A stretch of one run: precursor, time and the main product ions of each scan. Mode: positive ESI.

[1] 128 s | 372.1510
abundant (> 20 %) at m/z 148.0491, 176.0807.
less abundant (5–20 %) at m/z 148.0860, 149.0534, 177.0835.

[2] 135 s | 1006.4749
abundant (> 20 %) at m/z 110.0715, 155.0815, 263.1378, 264.1445, 367.2331, 395.2288, 400.1943, 464.2161, 563.2852, 655.2817.

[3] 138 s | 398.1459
abundant (> 20 %) at m/z 221.1078, 253.0795, 279.0951.
less abundant (5–20 %) at m/z 172.0960, 210.0363, 222.1099, 247.1224, 254.0829.
low abundance (≤ 5 %) at m/z 255.0783, 280.0964.

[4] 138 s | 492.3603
abundant (> 20 %) at m/z 474.3576, 475.3603.
less abundant (5–20 %) at m/z 128.0688.
low abundance (≤ 5 %) at m/z 100.0765, 156.1010, 299.2353, 474.2914, 476.3615.

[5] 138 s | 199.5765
abundant (> 20 %) at m/z 113.1048, 139.0531, 183.0249, 184.0296, 196.0722.
less abundant (5–20 %) at m/z 159.0244, 177.0598, 178.0664, 187.0210, 198.0342.

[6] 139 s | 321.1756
abundant (> 20 %) at m/z 108.0809, 136.0742, 150.0900, 168.1024, 178.0857, 196.0968.
less abundant (5–20 %) at m/z 126.0882, 134.0966, 151.0922, 233.1635.

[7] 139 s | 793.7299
abundant (> 20 %) at m/z 183.1475, 211.1435, 213.0858, 284.1235, 339.2056, 443.1451, 514.1759.
less abundant (5–20 %) at m/z 185.0587, 197.1271, 515.1849.

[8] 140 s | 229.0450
abundant (> 20 %) at m/z 128.0602, 129.0673, 157.0634, 185.0582.
less abundant (5–20 %) at m/z 131.0477, 139.0529, 155.0591, 158.0680, 168.0568, 184.0540.

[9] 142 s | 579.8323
abundant (> 20 %) at m/z 126.1269, 133.0835, 161.1339, 177.1156, 255.2093, 256.2119, 435.2728, 560.3990, 561.3950.
less abundant (5–20 %) at m/z 89.0578.

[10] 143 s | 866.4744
abundant (> 20 %) at m/z 129.0519, 253.1950.

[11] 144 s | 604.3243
abundant (> 20 %) at m/z 133.0861, 177.1125, 221.1325, 251.0799, 283.1714, 337.2010, 339.2157, 479.2463, 601.3314, 601.8271.

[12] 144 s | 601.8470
abundant (> 20 %) at m/z 89.0594, 133.0837, 177.1104, 210.1133, 221.1385, 337.2082, 339.2202.
less abundant (5–20 %) at m/z 251.0823, 398.3365, 551.3056.

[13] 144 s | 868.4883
abundant (> 20 %) at m/z 866.4905.

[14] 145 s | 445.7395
abundant (> 20 %) at m/z 398.3428, 399.3457.
less abundant (5–20 %) at m/z 98.0957.
low abundance (≤ 5 %) at m/z 129.0551, 207.0509, 277.0929, 347.0927, 380.3280, 398.2787, 400.3441.

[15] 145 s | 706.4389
abundant (> 20 %) at m/z 136.0711, 155.0744, 193.0974, 285.0719, 398.3379, 528.0778, 602.0148, 622.0440, 644.0207, 704.4340.

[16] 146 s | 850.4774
abundant (> 20 %) at m/z 850.4946.
low abundance (≤ 5 %) at m/z 850.3024.

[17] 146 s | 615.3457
abundant (> 20 %) at m/z 89.0576, 133.0847, 177.1113, 221.1373.
less abundant (5–20 %) at m/z 134.0857, 287.1427, 331.1717, 332.1802, 335.1683, 419.2263.

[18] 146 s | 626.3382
abundant (> 20 %) at m/z 623.0325, 624.0342.
less abundant (5–20 %) at m/z 541.0089.
low abundance (≤ 5 %) at m/z 133.0841, 177.1118, 478.9850, 540.0073, 542.0132, 559.0208, 622.0289.

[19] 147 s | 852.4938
abundant (> 20 %) at m/z 850.4949.

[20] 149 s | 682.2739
abundant (> 20 %) at m/z 207.0640, 221.0802.
less abundant (5–20 %) at m/z 147.0437, 177.0556, 179.0703, 222.0838, 623.2111.
low abundance (≤ 5 %) at m/z 119.0483, 175.0369, 403.1354.

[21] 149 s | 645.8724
abundant (> 20 %) at m/z 89.0587, 133.0845, 177.1131.
less abundant (5–20 %) at m/z 87.0423, 131.0698, 175.0963, 221.1369, 265.1565, 331.1529, 644.0120.

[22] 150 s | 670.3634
abundant (> 20 %) at m/z 89.0585, 133.0838, 144.0759, 166.0938, 177.1113, 221.1379, 602.0240, 622.0316, 667.3682, 667.8647.

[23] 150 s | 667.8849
abundant (> 20 %) at m/z 89.0593, 133.0839, 177.1115, 221.1395, 622.0291.
less abundant (5–20 %) at m/z 87.0414, 102.0652, 283.1782, 540.0076, 623.0328.

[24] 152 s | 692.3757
abundant (> 20 %) at m/z 89.0562, 133.0845, 177.1122, 602.0262.
less abundant (5–20 %) at m/z 102.0667, 134.0868, 175.0934, 221.1385, 622.0295, 689.3864.

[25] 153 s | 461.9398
abundant (> 20 %) at m/z 89.0587, 133.0838, 177.1102, 203.0688, 288.1581.
less abundant (5–20 %) at m/z 102.0651, 111.0726, 137.0587, 207.0521, 251.0810.

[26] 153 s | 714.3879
abundant (> 20 %) at m/z 207.0640, 251.0912.
less abundant (5–20 %) at m/z 89.0581, 133.0849, 147.0412, 166.0903, 177.1123, 179.0695, 252.0950, 712.2988.

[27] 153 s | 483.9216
abundant (> 20 %) at m/z 89.0576, 133.0845, 177.1128, 233.0707, 251.0813, 277.0979, 393.2078, 437.2357, 481.2694.
less abundant (5–20 %) at m/z 482.2694.

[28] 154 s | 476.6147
abundant (> 20 %) at m/z 89.0588, 133.0846, 177.1123.
less abundant (5–20 %) at m/z 87.0434, 152.0597, 221.1398, 239.1469.
low abundance (≤ 5 %) at m/z 80.0568, 174.0739, 283.1789.

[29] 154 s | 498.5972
abundant (> 20 %) at m/z 133.0849, 138.0321, 177.1114, 207.0546, 218.1003, 221.1381, 251.0785, 277.0951, 496.6031, 496.9345.

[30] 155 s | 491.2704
abundant (> 20 %) at m/z 89.0571, 133.0858, 177.1109, 221.1395, 251.0818.
less abundant (5–20 %) at m/z 178.1183, 196.0848, 283.1765, 437.2360, 481.2665.

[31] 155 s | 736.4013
abundant (> 20 %) at m/z 89.0588, 133.0837, 177.1108, 188.1007, 221.1350.
less abundant (5–20 %) at m/z 134.0883, 144.0768, 166.0922, 210.1134, 734.4100.

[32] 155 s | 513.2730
abundant (> 20 %) at m/z 133.0847, 138.0325, 144.0758, 177.1120, 207.0527, 233.0667, 251.0821, 277.0965, 511.2760, 511.6096.

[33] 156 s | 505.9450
abundant (> 20 %) at m/z 133.0853, 177.1118, 221.1384, 277.0955.
less abundant (5–20 %) at m/z 89.0602, 174.0738, 243.1217, 349.1778, 419.2315, 481.2570.

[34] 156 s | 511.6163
abundant (> 20 %) at m/z 133.0847, 177.1113, 188.1038, 196.0853, 218.0993, 221.1377, 251.0787, 277.0947, 481.2699, 511.6096.

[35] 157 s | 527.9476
abundant (> 20 %) at m/z 133.0847, 144.0773, 166.0897, 177.1117, 251.0812, 277.0963, 525.9510, 526.2888.
less abundant (5–20 %) at m/z 89.0580, 221.1364.

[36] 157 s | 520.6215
abundant (> 20 %) at m/z 89.0583, 133.0848, 144.0754, 177.1106, 221.1377.
less abundant (5–20 %) at m/z 174.0720, 199.0931, 283.1753, 393.2068, 479.2517.

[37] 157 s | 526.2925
abundant (> 20 %) at m/z 89.0583, 133.0840, 144.0756, 177.1107, 196.0866, 207.0557, 221.1364, 251.0803, 277.0957, 526.2874.

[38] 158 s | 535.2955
abundant (> 20 %) at m/z 89.0579, 133.0843, 144.0758, 177.1120, 221.1393.
less abundant (5–20 %) at m/z 174.0720, 188.1024, 283.1754, 481.2629, 525.2880.

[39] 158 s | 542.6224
abundant (> 20 %) at m/z 133.0837, 144.0752, 166.0883, 177.1105, 540.6270, 540.9626.
less abundant (5–20 %) at m/z 89.0579, 188.1017, 221.1357, 251.0810.

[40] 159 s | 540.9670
abundant (> 20 %) at m/z 89.0582, 133.0847, 144.0772, 166.0894, 174.0707, 177.1116, 188.1038, 221.1377, 251.0794, 540.9613.

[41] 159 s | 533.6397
abundant (> 20 %) at m/z 89.0583, 133.0850, 177.1112.
less abundant (5–20 %) at m/z 102.0656, 131.0688, 166.0886, 174.0718, 221.1363, 283.1743, 525.2937.

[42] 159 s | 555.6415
abundant (> 20 %) at m/z 133.0851, 144.0773, 166.0891, 177.1111, 188.1029, 221.1377, 555.6375.
less abundant (5–20 %) at m/z 89.0580, 160.0471, 277.0970.

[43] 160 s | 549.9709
abundant (> 20 %) at m/z 89.0588, 133.0849, 144.0768, 177.1120, 221.1379.
less abundant (5–20 %) at m/z 166.0885, 188.1033, 283.1736, 287.1452, 481.2581.

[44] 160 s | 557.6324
abundant (> 20 %) at m/z 89.0578, 133.0843, 144.0763, 166.0896, 177.1116, 188.1041, 221.1406, 555.3044, 555.6334, 555.9677.

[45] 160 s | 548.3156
abundant (> 20 %) at m/z 89.0597, 133.0848, 177.1118.
less abundant (5–20 %) at m/z 102.0672, 131.0686, 134.0887, 188.1031, 199.0901, 221.1387, 283.1743.

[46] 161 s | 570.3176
abundant (> 20 %) at m/z 133.0842, 144.0766, 166.0869, 177.1117, 188.1031, 221.1379, 570.3128.
less abundant (5–20 %) at m/z 160.0451, 240.1113, 283.1737.

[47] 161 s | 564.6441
abundant (> 20 %) at m/z 89.0582, 133.0849, 177.1118, 221.1373.
less abundant (5–20 %) at m/z 144.0752, 166.0885, 174.0728, 199.0929, 283.1770, 393.2078.

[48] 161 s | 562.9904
abundant (> 20 %) at m/z 89.0581, 133.0849, 177.1114, 221.1392.
less abundant (5–20 %) at m/z 102.0665, 124.0803, 144.0753, 166.0904, 188.1013, 331.1722.

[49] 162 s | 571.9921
abundant (> 20 %) at m/z 89.0578, 133.0852, 144.0762, 177.1114, 571.9849.
less abundant (5–20 %) at m/z 124.0808, 221.1400, 437.2358, 481.2629, 569.3148.

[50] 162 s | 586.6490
abundant (> 20 %) at m/z 133.0849, 144.0764, 166.0888, 177.1109, 188.1026, 558.0218, 584.6588.
less abundant (5–20 %) at m/z 89.0581, 210.1159, 221.1363.

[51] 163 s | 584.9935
abundant (> 20 %) at m/z 133.0846, 144.0753, 177.1115.
less abundant (5–20 %) at m/z 89.0579, 166.0892, 188.1004, 221.1378, 393.2064, 558.0175, 584.9865.

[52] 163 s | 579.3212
abundant (> 20 %) at m/z 89.0582, 133.0845, 177.1113.
less abundant (5–20 %) at m/z 102.0656, 113.0587, 117.0883, 124.0799, 134.0908, 221.1407, 283.1729.

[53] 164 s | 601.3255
abundant (> 20 %) at m/z 89.0586, 133.0847, 144.0771, 166.0888, 177.1115, 188.1040, 221.1381, 599.3306, 599.6619.
less abundant (5–20 %) at m/z 175.0934.

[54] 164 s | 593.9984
abundant (> 20 %) at m/z 89.0569, 133.0849, 177.1113, 221.1376.
less abundant (5–20 %) at m/z 102.0658, 124.0807, 131.0702, 175.0971, 188.1040, 283.1761.

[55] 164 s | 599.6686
abundant (> 20 %) at m/z 89.0587, 102.0670, 133.0851, 177.1113.
less abundant (5–20 %) at m/z 144.0764, 221.1394, 305.1572, 349.1831, 393.2156, 569.3132.

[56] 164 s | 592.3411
abundant (> 20 %) at m/z 89.0577, 102.0655, 133.0844, 177.1110.
less abundant (5–20 %) at m/z 87.0444, 90.0615, 117.0922, 146.0896, 221.1369, 283.1771.

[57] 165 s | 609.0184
abundant (> 20 %) at m/z 89.0573, 133.0852, 177.1119.
less abundant (5–20 %) at m/z 87.0441, 117.0886, 124.0805, 131.0669, 134.0887, 221.1389, 283.1727.

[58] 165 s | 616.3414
abundant (> 20 %) at m/z 89.0596, 133.0842, 177.1113, 221.1391, 283.1776.
less abundant (5–20 %) at m/z 146.0925, 188.1009, 437.2375, 525.2856, 616.3470.

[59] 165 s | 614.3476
abundant (> 20 %) at m/z 133.0853, 177.1134, 221.1366.
less abundant (5–20 %) at m/z 89.0580, 144.0775, 146.0948, 166.0913, 188.1008, 393.2072, 437.2321.

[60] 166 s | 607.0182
abundant (> 20 %) at m/z 89.0582, 133.0854, 177.1115.
less abundant (5–20 %) at m/z 87.0422, 102.0660, 144.0806, 159.1015, 180.1027, 221.1350, 283.1763.

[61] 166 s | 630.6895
abundant (> 20 %) at m/z 133.0852, 177.1107.
less abundant (5–20 %) at m/z 89.0554, 117.0900, 221.1393, 239.1554, 393.2114, 419.2259, 525.2856, 569.3234.

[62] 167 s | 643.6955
abundant (> 20 %) at m/z 133.0853, 177.1116, 221.1360, 602.0258.
less abundant (5–20 %) at m/z 89.0597, 133.0595, 178.1141, 188.1012, 525.2753, 582.0297.

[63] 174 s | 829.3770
abundant (> 20 %) at m/z 250.1545.
less abundant (5–20 %) at m/z 120.0816, 146.0582, 222.1590, 251.1585, 293.1286, 310.1890, 338.1854, 356.1961, 746.9951.

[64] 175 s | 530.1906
abundant (> 20 %) at m/z 172.9396, 190.9517, 208.9640, 213.9683, 407.1189, 425.1289, 443.1401, 444.1407.
less abundant (5–20 %) at m/z 154.9308, 195.9587.

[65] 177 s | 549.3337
abundant (> 20 %) at m/z 299.1766, 300.1790, 301.1910, 424.2589, 426.2751.
less abundant (5–20 %) at m/z 302.1923, 425.2269, 425.2622, 427.2756, 494.0075.

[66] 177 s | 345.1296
abundant (> 20 %) at m/z 165.0688, 166.0766, 201.0459, 203.0431.
less abundant (5–20 %) at m/z 167.0800, 202.0494.
low abundance (≤ 5 %) at m/z 193.0749.

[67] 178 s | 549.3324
abundant (> 20 %) at m/z 299.1780, 300.1825, 301.1896, 302.1923, 424.2593, 425.2639, 426.2740, 427.2769.
less abundant (5–20 %) at m/z 126.0899, 166.0865.

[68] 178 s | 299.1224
abundant (> 20 %) at m/z 107.0486, 133.0633, 145.0637.
less abundant (5–20 %) at m/z 105.0703, 146.0679, 159.0862, 220.0909, 227.0837, 245.0941, 286.0472.

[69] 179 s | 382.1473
abundant (> 20 %) at m/z 182.0486, 194.0479, 250.1115.
less abundant (5–20 %) at m/z 183.0515.
low abundance (≤ 5 %) at m/z 134.0460, 165.0225, 184.0443, 196.0440, 251.1159, 252.1111.

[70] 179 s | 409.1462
abundant (> 20 %) at m/z 165.0109, 170.0597, 206.0356, 208.0603, 220.0534, 232.0513, 238.0636, 260.0479, 294.0860, 334.0835.

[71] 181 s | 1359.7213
abundant (> 20 %) at m/z 201.1624, 203.1790, 235.1325, 391.2995, 435.2891, 437.3038, 438.3065, 453.2989, 455.3156, 481.2941.

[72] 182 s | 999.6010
abundant (> 20 %) at m/z 187.1472, 191.1775, 201.1640, 235.1311, 391.3013, 419.2907, 437.3050, 453.2983, 455.3145, 481.2939.

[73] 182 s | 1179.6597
abundant (> 20 %) at m/z 187.1481, 201.1620, 391.2984, 409.3095, 435.2904, 437.3040, 453.2968, 455.3119, 471.3104, 481.2939.

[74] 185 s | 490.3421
abundant (> 20 %) at m/z 161.1342, 255.2125, 273.2206, 383.2942, 412.3173, 430.3319, 431.3324.
less abundant (5–20 %) at m/z 165.0876, 274.2285, 472.3434.

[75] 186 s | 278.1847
abundant (> 20 %) at m/z 105.0680, 117.0682, 178.0771, 179.0846, 191.0847, 203.0845, 204.0914, 205.1002, 218.1080, 233.1320.

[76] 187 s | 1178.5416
abundant (> 20 %) at m/z 144.0640, 186.0742, 189.0859, 204.0867, 217.0835, 274.0931, 275.0966, 292.0984.
less abundant (5–20 %) at m/z 126.0525, 138.0538.

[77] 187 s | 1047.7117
abundant (> 20 %) at m/z 186.0737, 204.0847, 217.0840, 274.0910, 292.1008.
less abundant (5–20 %) at m/z 126.0552, 138.0534, 167.0359, 189.0822, 197.0471.

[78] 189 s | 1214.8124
abundant (> 20 %) at m/z 197.0444, 204.0863, 217.0813, 274.0918, 292.1021.
less abundant (5–20 %) at m/z 126.0521, 167.0333, 186.0755, 189.0858, 275.0980.

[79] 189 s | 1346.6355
abundant (> 20 %) at m/z 126.0549, 186.0766, 204.0872, 217.0827, 274.0931, 292.1013.
less abundant (5–20 %) at m/z 138.0538, 167.0329, 275.0968, 366.1393.

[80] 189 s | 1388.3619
abundant (> 20 %) at m/z 204.0879, 274.0938, 292.1054.
less abundant (5–20 %) at m/z 126.0529, 138.0549, 144.0654, 155.0700, 186.0752, 217.0861, 232.0808.

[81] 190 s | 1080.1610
abundant (> 20 %) at m/z 204.0872, 274.0914, 292.1055.
less abundant (5–20 %) at m/z 126.0541, 144.0639, 186.0745, 189.0876, 197.0422, 217.0813, 275.0952.

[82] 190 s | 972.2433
abundant (> 20 %) at m/z 126.0537, 186.0743, 189.0845, 197.0433, 204.0847, 217.0825, 274.0927, 292.1031.
less abundant (5–20 %) at m/z 138.0535, 256.0877.

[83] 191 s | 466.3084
abundant (> 20 %) at m/z 158.0803, 199.1468, 209.1328, 213.1652, 227.1424, 227.1804, 319.2410, 337.2522, 412.2846, 413.2856.

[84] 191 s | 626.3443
abundant (> 20 %) at m/z 414.2985, 623.0319, 624.0337.
less abundant (5–20 %) at m/z 339.2677, 415.3042, 541.0079, 622.0331.
low abundance (≤ 5 %) at m/z 321.2557, 432.3075, 559.0223.

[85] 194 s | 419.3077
abundant (> 20 %) at m/z 130.0633, 244.0950, 289.1281.
less abundant (5–20 %) at m/z 107.0832, 143.0819, 239.1791, 245.0971, 251.1806, 274.1062, 290.1314.

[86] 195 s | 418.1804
abundant (> 20 %) at m/z 130.0629, 244.0946, 245.0985, 289.1306.
less abundant (5–20 %) at m/z 119.0449, 289.0980, 290.1315.
low abundance (≤ 5 %) at m/z 157.1022, 173.1326, 185.1330.

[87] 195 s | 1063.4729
abundant (> 20 %) at m/z 445.2934, 446.2974.
less abundant (5–20 %) at m/z 145.0474, 163.0594, 295.1006, 325.1158, 331.2251, 427.2831, 607.3438.
low abundance (≤ 5 %) at m/z 409.2751.

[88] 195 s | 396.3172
abundant (> 20 %) at m/z 83.0454, 98.0926, 164.1405, 181.1264, 206.2058, 223.0988, 297.1052, 331.9640, 337.2094, 338.2010.

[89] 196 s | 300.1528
abundant (> 20 %) at m/z 141.0684, 169.0643, 187.0748, 197.0606, 215.0701.
less abundant (5–20 %) at m/z 103.0544, 131.0493, 142.0754, 149.0578, 173.0615.

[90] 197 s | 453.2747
abundant (> 20 %) at m/z 147.1164, 161.1379, 201.1659, 267.2053, 351.2551, 352.2509, 375.2494, 393.2648, 394.2596, 434.1536.

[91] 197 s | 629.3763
abundant (> 20 %) at m/z 381.3152, 382.3187, 399.3218, 400.3286.
less abundant (5–20 %) at m/z 141.0185, 145.0999, 201.1651, 363.3063, 417.3396, 418.3358.

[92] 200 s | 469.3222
abundant (> 20 %) at m/z 107.0844, 145.1012, 159.1164, 185.1318, 187.1471, 199.1474, 201.1633, 203.1428, 213.1637, 405.3163.

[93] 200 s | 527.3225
abundant (> 20 %) at m/z 111.1126, 159.1182, 177.0445, 187.1513, 225.1096, 235.1620, 253.1544, 258.9871, 267.1174, 337.1610.

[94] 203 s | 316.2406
abundant (> 20 %) at m/z 85.0272, 144.1005, 257.1782.
less abundant (5–20 %) at m/z 86.0332, 129.0776, 155.1440, 258.1727.
low abundance (≤ 5 %) at m/z 119.0897, 187.0735, 191.1118.

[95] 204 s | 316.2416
abundant (> 20 %) at m/z 85.0265, 144.0988.
less abundant (5–20 %) at m/z 86.0298, 95.0834, 155.1422, 257.1739.
low abundance (≤ 5 %) at m/z 129.0769, 145.1045, 173.1546, 191.1032.

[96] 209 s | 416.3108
abundant (> 20 %) at m/z 107.0854, 119.0486, 135.1159, 161.1307, 173.1325, 189.1629, 251.1781, 255.2074, 273.2188, 398.3396.

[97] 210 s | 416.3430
abundant (> 20 %) at m/z 161.1314, 255.2093, 273.2194, 398.3399, 399.3450.
less abundant (5–20 %) at m/z 135.1167, 147.1147, 162.1378, 256.2142, 274.2245.

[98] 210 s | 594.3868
abundant (> 20 %) at m/z 144.1009, 304.1398, 306.1537.
less abundant (5–20 %) at m/z 84.0785, 95.0850, 107.0866, 147.1134, 163.1480, 305.1398, 307.1528.

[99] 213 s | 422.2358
abundant (> 20 %) at m/z 130.0636, 168.1007, 180.1013.
less abundant (5–20 %) at m/z 131.0656, 150.0886, 275.1709, 293.1873, 295.1438.
low abundance (≤ 5 %) at m/z 108.0796, 169.1073.

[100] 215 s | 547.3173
abundant (> 20 %) at m/z 255.1482, 422.2430, 423.2455.
less abundant (5–20 %) at m/z 256.1527, 424.2517.
low abundance (≤ 5 %) at m/z 271.1440, 362.2199.

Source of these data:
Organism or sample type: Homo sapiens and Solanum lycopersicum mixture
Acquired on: maXis
Preparation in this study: Extraction in 70/30 MeOH/water, Oasis HLB SPE, resuspension with amitriptyline internal standard. UHPLC on Kinetex C18 or C18 polar columns, Maxis II qTOF, positive mode, triplicate injections.
Serum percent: 75
Material: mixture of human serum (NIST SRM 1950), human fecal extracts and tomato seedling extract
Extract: 70/30 methanol/water, SPE Oasis HLB
Dataset: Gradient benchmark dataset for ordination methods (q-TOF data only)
